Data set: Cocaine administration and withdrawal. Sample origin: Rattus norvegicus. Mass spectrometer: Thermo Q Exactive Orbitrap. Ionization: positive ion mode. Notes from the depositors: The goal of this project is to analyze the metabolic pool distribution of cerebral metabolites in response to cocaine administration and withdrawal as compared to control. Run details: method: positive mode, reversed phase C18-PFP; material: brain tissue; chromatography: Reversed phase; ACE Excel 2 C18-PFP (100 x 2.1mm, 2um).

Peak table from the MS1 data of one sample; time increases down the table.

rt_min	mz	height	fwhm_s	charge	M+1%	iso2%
3.61	344.2	3.3e4	3	-	-	-
3.61	342.3	2.6e4	4	-	-	-
3.61	884.8	1.1e5	3	-	-	-
3.61	997.0	3.3e4	4	-	-	-
3.61	854.3	2.7e4	3	-	-	-
3.61	827.9	2.7e4	4	-	-	-
3.61	835.7	2.6e4	4	-	-	-
3.62	370.8	1.1e5	2	-	-	-
3.62	380.0	9.8e4	3	1	17	-
3.62	786.7	7.1e4	2	-	-	-
3.62	740.4	6.6e4	2	1	39	-
3.62	304.2	6.1e4	3	-	-	-
3.62	887.2	4.5e4	3	-	-	-
3.62	749.0	4.3e4	4	-	-	-
3.62	886.3	3.9e4	2	-	-	-
3.62	362.3	3.9e4	2	-	-	-
3.62	956.6	3.3e4	4	-	-	-
3.63	870.4	6.8e4	4	-	-	-
3.63	690.9	5.8e4	2	1	40	-
3.63	438.4	4.9e4	2	-	-	-
3.63	421.4	3.8e4	3	-	-	-
3.63	905.7	3.7e4	3	1	90	-
3.63	369.3	2.9e4	3	-	-	-
3.63	935.7	6.9e4	3	-	-	-
3.63	869.9	5.2e4	4	-	-	-
3.63	870.9	5.2e4	3	-	-	-
3.63	377.3	4.6e4	2	-	-	-
3.63	861.4	4.4e4	3	-	-	-
3.63	144.3	3.2e4	8	-	-	-
3.63	993.8	2.7e4	3	-	-	-
3.63	923.8	2.5e4	4	-	-	-
3.64	813.1	1.0e5	2	1	27	-
3.64	162.0	6.4e4	18	-	-	-
3.64	913.9	6.0e4	3	1	45	-
3.64	896.9	5.0e4	5	1	37	-
3.64	723.3	2.8e4	3	-	-	-
3.64	717.7	2.6e4	2	1	38	-
3.66	518.5	3.1e4	6	1	46	-
3.66	394.4	5.2e4	3	-	-	-
3.66	273.2	3.5e4	6	-	-	-
3.67	212.2	4.0e4	7	-	-	-
3.67	235.2	3.3e4	3	-	-	-
3.68	403.8	5.5e4	2	1	29	-
3.68	384.2	4.0e4	2	-	-	-
3.68	460.3	4.0e4	4	-	-	-
3.68	287.1	3.5e4	6	-	-	-
3.68	461.0	2.8e4	3	-	-	-
3.69	352.3	7.5e4	3	-	-	-
3.69	784.4	3.5e4	2	1	59	-
3.69	837.2	6.8e4	3	-	-	-
3.69	176.1	3.3e4	13	-	-	-
3.70	836.1	6.5e4	3	-	-	-
3.70	95.5	5.7e4	8	-	-	-
3.70	540.3	4.4e4	3	-	-	-
3.70	121.2	3.7e4	8	-	-	-
3.70	842.1	2.8e4	2	-	-	-
3.71	670.1	4.7e4	3	-	-	-
3.71	877.5	3.6e4	2	1	35	-
3.71	392.1	3.2e4	4	-	-	-
3.71	382.2	2.7e4	5	-	-	-
3.71	220.2	5.2e4	5	-	-	-
3.71	702.0	2.6e4	2	-	-	-
3.72	816.5	5.2e4	3	-	-	-
3.72	912.7	4.4e4	2	-	-	-
3.72	669.0	4.3e4	5	-	-	-
3.72	905.4	3.5e4	4	-	-	-
3.72	906.5	3.3e4	8	-	-	-
3.73	416.2	5.9e4	2	-	-	-
3.73	318.2	3.7e4	4	-	-	-
3.73	242.1	3.0e4	7	-	-	-
3.73	168.1	1.1e5	3	-	-	-
3.73	414.9	8.1e4	2	-	-	-
3.73	408.1	4.4e4	2	-	-	-
3.73	482.4	4.3e4	2	-	-	-
3.73	416.9	4.1e4	3	-	-	-
3.73	833.6	3.5e4	2	-	-	-
3.73	410.1	3.2e4	2	-	-	-
3.73	312.1	3.0e4	4	-	-	-
3.73	327.1	2.8e4	5	-	-	-
3.73	727.8	2.6e4	2	-	-	-
3.73	495.2	2.6e4	3	-	-	-
3.74	430.0	1.0e5	2	-	-	-
3.74	395.2	9.4e4	2	1	32	-
3.74	360.2	7.4e4	3	-	-	-
3.74	828.4	7.4e4	2	1	34	-
3.74	363.2	6.8e4	2	1	33	-
3.74	406.3	5.7e4	1	-	-	-
3.74	330.2	5.4e4	3	-	-	-
3.74	400.3	5.1e4	2	-	-	-
3.74	431.0	5.1e4	2	-	-	-
3.74	409.1	4.7e4	2	-	-	-
3.74	432.0	4.6e4	2	-	-	-
3.74	476.5	4.6e4	3	-	-	-
3.74	310.8	4.6e4	2	-	-	-
3.74	475.6	4.6e4	2	-	-	-
3.74	290.0	3.9e4	5	-	-	-
3.74	321.1	3.2e4	3	-	-	-
3.74	485.2	2.8e4	3	-	-	-
3.74	851.8	2.7e4	6	-	-	-
3.74	371.1	2.6e4	9	-	-	-
3.74	794.1	2.6e4	3	-	-	-
3.74	477.4	2.5e4	3	-	-	-
3.75	297.3	4.6e4	3	-	-	-
3.75	998.3	4.2e4	4	-	-	-
3.75	422.5	2.7e4	3	-	-	-
3.75	990.0	2.6e4	5	-	-	-
3.75	562.4	5.8e4	3	-	-	-
3.75	345.2	4.8e4	2	-	-	-
3.75	853.1	4.1e4	4	-	-	-
3.75	346.3	3.3e4	4	-	-	-
3.75	908.6	2.9e4	6	-	-	-
3.75	383.3	2.7e4	2	-	-	-
3.75	863.5	2.6e4	3	-	-	-
3.76	376.1	7.6e4	2	-	-	-
3.76	854.3	4.9e4	3	-	-	-
3.76	991.7	3.9e4	4	-	-	-
3.76	381.2	2.9e4	3	-	-	-
3.76	804.6	2.8e4	3	-	-	-
3.77	774.0	8.2e4	3	1	27	-
3.77	910.0	7.5e4	2	-	-	-
3.77	914.0	5.9e4	2	-	-	-
3.77	813.0	5.1e4	2	1	51	-
3.77	985.1	4.8e4	3	-	-	-
3.77	276.2	4.1e4	2	-	-	-
3.77	904.3	3.9e4	6	-	-	-
3.77	911.5	3.8e4	7	-	-	-
3.77	912.4	3.6e4	4	-	-	-
3.77	928.5	3.4e4	2	-	-	-
3.77	838.3	3.1e4	4	-	-	-
3.77	916.8	3.1e4	5	1	92	-
3.77	696.2	3.0e4	3	-	-	-
3.77	775.7	2.8e4	4	-	-	-
3.77	955.2	2.6e4	3	-	-	-
3.77	717.9	2.5e4	4	-	-	-
3.77	898.5	1.1e5	4	-	-	-
3.77	375.2	5.0e4	3	-	-	-
3.77	960.3	4.6e4	2	-	-	-
3.77	954.6	4.5e4	3	-	-	-
3.77	900.4	4.5e4	2	-	-	-
3.77	926.9	4.5e4	3	-	-	-
3.77	891.1	4.3e4	2	-	-	-
3.77	661.1	3.7e4	3	-	-	-
3.77	905.9	3.4e4	3	-	-	-
3.77	859.1	3.3e4	2	-	-	-
3.77	795.8	3.3e4	2	-	-	-
3.77	925.8	3.1e4	2	-	-	-
3.77	831.8	3.1e4	5	1	64	-
3.77	936.6	3.1e4	3	-	-	-
3.77	881.1	2.9e4	2	-	-	-
3.77	966.6	2.8e4	3	-	-	-
3.77	943.3	2.8e4	4	-	-	-
3.77	920.5	2.8e4	3	1	91	-
3.77	777.4	2.8e4	2	-	-	-
3.77	934.5	2.7e4	6	-	-	-
3.77	990.6	2.7e4	5	-	-	-
3.78	438.1	4.6e4	3	-	-	-
3.78	976.0	3.7e4	2	1	81	-
3.78	797.3	3.6e4	3	-	-	-
3.78	585.1	3.3e4	3	-	-	-
3.78	963.7	2.9e4	3	-	-	-
3.78	837.9	2.6e4	3	-	-	-
3.79	436.8	9.0e4	2	-	-	-
3.79	447.8	6.7e4	2	-	-	-
3.79	584.5	6.2e4	4	1	20	-
3.79	438.4	5.7e4	3	1	45	-
3.79	504.3	4.1e4	2	-	-	-
3.79	428.2	4.1e4	3	-	-	-
3.79	872.5	3.4e4	3	1	76	-
3.79	917.5	3.4e4	5	-	-	-
3.79	874.3	2.9e4	4	-	-	-
3.79	909.4	2.8e4	5	-	-	-
3.79	445.9	8.6e4	2	-	-	-
3.79	974.3	5.3e4	3	-	-	-
3.79	314.3	3.0e4	8	-	-	-
3.80	313.1	5.1e4	2	-	-	-
3.80	275.3	3.9e4	4	-	-	-
3.80	125.2	3.9e4	22	-	-	-
3.80	331.3	3.1e4	7	-	-	-
3.81	490.0	7.3e4	2	1	25	-
3.81	607.2	4.2e4	4	-	-	-
3.82	902.4	5.5e4	7	1	59	-
3.82	526.3	5.1e4	2	1	46	-
3.82	265.2	2.8e4	2	-	-	-
3.82	727.7	2.5e4	3	-	-	-
3.84	929.7	9.9e4	4	-	-	-
3.84	165.1	8.8e4	3	-	-	-
3.84	458.8	8.5e4	2	1	25	-
3.84	340.3	6.9e4	2	-	-	-
3.84	460.3	6.4e4	2	-	-	-
3.84	999.6	5.0e4	1	-	-	-
3.84	193.2	4.0e4	4	-	-	-
3.84	896.7	4.0e4	4	-	-	-
3.84	230.1	3.8e4	4	-	-	-
3.84	969.9	3.4e4	3	-	-	-
3.84	998.8	3.2e4	3	-	-	-
3.84	228.1	1.1e5	2	1	24	-
3.84	744.3	9.5e4	2	1	42	-
3.84	211.1	5.4e4	3	-	-	-
3.84	315.1	5.2e4	5	-	-	-
3.84	450.3	4.7e4	2	-	-	-
3.84	891.6	3.8e4	8	-	-	-
3.84	469.8	3.7e4	2	-	-	-
3.84	913.4	3.4e4	2	-	-	-
3.84	964.2	2.9e4	2	-	-	-
3.84	933.1	2.6e4	3	-	-	-
3.84	932.1	2.5e4	2	-	-	-
3.85	714.8	7.9e4	2	-	-	-
3.85	846.0	5.7e4	3	1	32	-
3.85	386.1	4.5e4	2	-	-	-
3.85	316.1	3.4e4	3	-	-	-
3.85	935.7	3.3e4	4	-	-	-
3.86	857.5	8.6e4	2	-	-	-
3.86	952.6	6.5e4	2	1	39	-
3.86	845.6	5.8e4	2	-	-	-
3.86	899.7	4.6e4	3	-	-	-
3.86	351.0	4.4e4	3	-	-	-
3.86	898.8	4.2e4	3	-	-	-
3.86	207.2	3.4e4	7	-	-	-
3.86	851.2	2.6e4	5	-	-	-
3.86	779.7	8.7e4	3	-	-	-
3.86	333.2	7.9e4	2	-	-	-
3.86	628.6	6.4e4	2	-	-	-
3.86	897.6	3.6e4	4	-	-	-
3.86	950.2	3.0e4	4	-	-	-
3.87	189.1	5.4e4	2	-	-	-
3.87	829.8	3.7e4	3	-	-	-
3.87	892.1	3.0e4	4	-	-	-
3.87	824.4	3.0e4	2	-	-	-
3.88	880.2	7.3e4	4	-	-	-
3.88	482.3	6.3e4	2	-	-	-
3.88	374.3	4.0e4	2	-	-	-
3.88	953.0	3.5e4	2	1	73	-
3.88	157.2	3.4e4	5	-	-	-
3.88	835.4	2.6e4	3	-	-	-
3.88	318.3	1.0e5	5	-	-	-
3.88	628.2	6.1e4	2	1	59	-
3.88	404.1	6.0e4	2	1	44	-
3.88	620.1	4.9e4	2	-	-	-
3.88	496.2	3.7e4	4	-	-	-
3.88	387.4	3.6e4	5	-	-	-
3.88	483.0	3.6e4	3	-	-	-
3.88	623.9	3.5e4	2	-	-	-
3.88	951.3	2.9e4	6	-	-	-
3.89	324.3	9.9e4	2	-	-	-
3.89	480.7	7.9e4	2	-	-	-
3.89	754.1	7.4e4	2	-	-	-
3.89	402.1	7.2e4	2	-	-	-
3.89	325.3	6.4e4	2	-	-	-
3.89	472.3	6.4e4	2	1	34	-
3.89	928.6	6.0e4	2	-	-	-
3.89	412.2	5.3e4	3	-	-	-
3.89	481.4	4.7e4	3	-	-	-
3.89	620.9	4.7e4	2	1	65	-
3.89	925.7	4.0e4	2	-	-	-
3.89	403.2	3.4e4	4	-	-	-
3.89	635.1	3.3e4	4	-	-	-
3.89	134.2	3.3e4	4	-	-	-
3.89	631.0	3.3e4	4	-	-	-
3.89	634.0	3.1e4	4	-	-	-
3.89	411.2	3.1e4	3	-	-	-
3.89	958.9	2.8e4	3	-	-	-
3.89	375.5	2.6e4	2	-	-	-
3.89	648.2	2.6e4	2	-	-	-
3.90	401.1	7.2e4	2	-	-	-
3.90	410.1	5.2e4	2	-	-	-
3.90	850.2	5.1e4	1	-	-	-
3.90	652.5	4.1e4	2	1	39	-
3.90	413.2	4.1e4	3	-	-	-
3.90	656.2	3.9e4	3	1	64	-
3.90	485.2	3.3e4	3	-	-	-
3.90	715.7	2.8e4	4	-	-	-
3.90	931.3	2.7e4	8	-	-	-
3.90	497.1	2.5e4	5	-	-	-
3.90	391.0	5.2e4	4	-	-	-
3.90	650.5	4.4e4	3	-	-	-
3.90	267.0	2.9e4	2	-	-	-
3.91	335.2	4.8e4	3	-	-	-
3.91	347.3	3.1e4	3	-	-	-
3.91	336.2	2.8e4	4	-	-	-
3.91	245.1	2.7e4	3	-	-	-
3.92	173.1	9.7e4	10	-	-	-
3.92	222.1	7.5e4	3	-	-	-
3.92	190.1	6.2e4	3	-	-	-
3.92	424.8	3.2e4	4	-	-	-
3.93	455.4	1.0e5	3	-	-	-
3.93	504.5	6.3e4	2	1	29	16
3.93	502.9	9.6e4	2	1	39	-
3.93	164.1	6.4e4	13	-	-	-
3.93	494.3	5.1e4	2	1	23	-
3.93	437.1	3.0e4	2	-	-	-
3.93	479.9	2.7e4	3	-	-	-
3.94	283.9	8.8e4	2	-	-	-
3.94	146.3	7.2e4	14	-	-	-
3.94	672.4	2.6e4	5	1	64	-
3.94	972.8	2.6e4	3	1	91	-
3.94	224.1	5.3e4	3	-	-	-
3.94	274.2	3.9e4	3	-	-	-
3.95	969.5	4.8e4	3	-	-	-
3.95	963.5	4.8e4	2	-	-	-
3.95	911.9	3.6e4	4	1	65	-
3.95	975.9	3.1e4	2	-	-	-
3.95	694.5	2.8e4	7	-	-	-
3.95	972.0	2.5e4	3	-	-	-
3.96	293.0	7.8e4	3	-	-	-
3.96	211.3	6.7e4	3	-	-	-
3.96	904.6	5.3e4	3	-	-	-
3.96	191.1	3.6e4	9	-	-	-
3.96	276.1	2.9e4	3	-	-	-
3.96	964.9	2.7e4	3	-	-	-
3.97	912.4	5.3e4	3	-	-	-
3.97	883.8	3.0e4	3	1	38	-
3.97	526.3	6.1e4	2	-	-	-
3.97	535.9	5.0e4	3	1	47	-
3.97	317.2	4.9e4	2	-	-	-
3.97	516.3	4.7e4	2	1	35	-
3.97	905.0	4.3e4	2	-	-	-
3.97	899.9	2.7e4	4	-	-	-
3.97	469.6	2.7e4	3	-	-	-
3.98	179.2	4.3e4	11	-	-	-
3.98	318.2	4.0e4	3	-	-	-
3.98	289.1	4.0e4	3	-	-	-
3.98	525.5	3.9e4	4	-	-	-
3.98	468.9	2.6e4	4	-	-	-
3.98	884.3	2.5e4	5	-	-	-
3.99	147.1	1.0e5	8	-	-	-
3.99	305.1	5.9e4	2	-	-	-
4.00	203.1	8.3e4	3	-	-	-
4.00	877.3	5.0e4	4	-	-	-
4.00	225.1	4.5e4	3	-	-	-
4.00	548.4	4.8e4	3	1	46	-
4.00	830.6	3.2e4	3	1	65	-
4.00	376.3	2.8e4	4	-	-	-
4.01	546.8	8.4e4	2	-	-	-
4.01	877.8	5.1e4	3	-	-	-
4.01	957.8	3.2e4	4	-	-	-
4.01	258.1	2.7e4	12	-	-	-
4.02	242.0	5.3e4	2	-	-	-
4.02	538.3	4.2e4	3	1	29	-
4.02	547.4	3.1e4	3	-	-	-
4.02	821.2	3.1e4	3	-	-	-
4.02	820.1	2.9e4	4	-	-	-
4.02	484.2	2.5e4	10	1	50	-
4.02	966.4	4.4e4	3	1	40	-
4.02	298.2	3.5e4	3	-	-	-
4.02	898.6	3.4e4	4	1	45	-
4.02	880.0	3.2e4	5	-	-	-
4.02	927.1	2.9e4	6	-	-	-
4.03	893.4	2.9e4	5	1	47	-
4.03	299.2	2.7e4	4	-	-	-
4.04	934.7	7.8e4	2	1	21	25
4.04	933.7	6.3e4	3	-	-	-
4.04	590.1	2.7e4	4	-	-	-
4.04	969.8	8.8e4	2	1	51	-
4.04	861.0	6.2e4	4	1	49	-
4.04	570.5	5.6e4	3	1	19	-
4.04	560.3	4.1e4	2	1	33	-
4.04	784.1	2.8e4	5	-	-	-
4.04	513.1	2.7e4	4	-	-	-
4.05	812.3	7.6e4	3	1	37	-
4.05	934.1	6.1e4	5	-	-	-
4.05	925.6	5.7e4	4	-	-	-
4.05	391.2	4.9e4	3	-	-	-
4.05	804.5	4.8e4	3	-	-	-
4.05	570.1	4.0e4	3	-	-	-
4.05	803.7	3.5e4	4	-	-	-
4.05	962.4	3.1e4	3	-	-	-
4.05	428.4	3.0e4	2	-	-	-
4.05	528.1	2.6e4	3	-	-	-
4.05	340.3	2.6e4	4	-	-	-
4.05	370.8	2.6e4	3	-	-	-
4.06	804.1	4.4e4	4	-	-	-
4.06	334.2	3.1e4	3	-	-	-
4.06	916.6	2.8e4	3	-	-	-
4.07	526.3	8.7e4	2	1	28	-
4.07	592.4	6.9e4	2	-	-	-
4.07	306.2	3.2e4	5	-	-	-
4.07	910.0	3.0e4	3	-	-	-
4.07	582.5	2.5e4	4	-	-	-
4.08	405.7	1.1e5	2	-	-	-
4.08	407.3	3.2e4	3	-	-	-
4.08	314.2	3.1e4	11	-	-	-
4.08	582.1	2.8e4	4	-	-	-
4.10	878.3	5.1e4	3	-	-	-
4.10	363.1	3.6e4	2	-	-	-
4.10	331.2	3.4e4	6	-	-	-
4.10	290.1	2.9e4	4	-	-	-
4.10	389.3	2.8e4	3	-	-	-
4.11	300.2	4.2e4	4	-	-	-
4.11	415.3	3.2e4	4	-	-	-
4.11	497.4	2.8e4	2	-	-	-
4.11	95.1	2.8e4	5	-	-	-
4.11	129.2	7.9e4	2	-	-	-
4.11	614.5	4.0e4	2	1	32	-
4.11	612.7	4.0e4	3	-	-	-
4.11	613.5	3.8e4	3	-	-	-
4.11	920.0	3.7e4	3	1	19	-
4.11	623.8	2.9e4	2	-	-	-
4.11	983.1	2.9e4	3	-	-	-
4.11	998.8	2.6e4	3	-	-	-
4.12	156.1	3.9e4	3	-	-	-
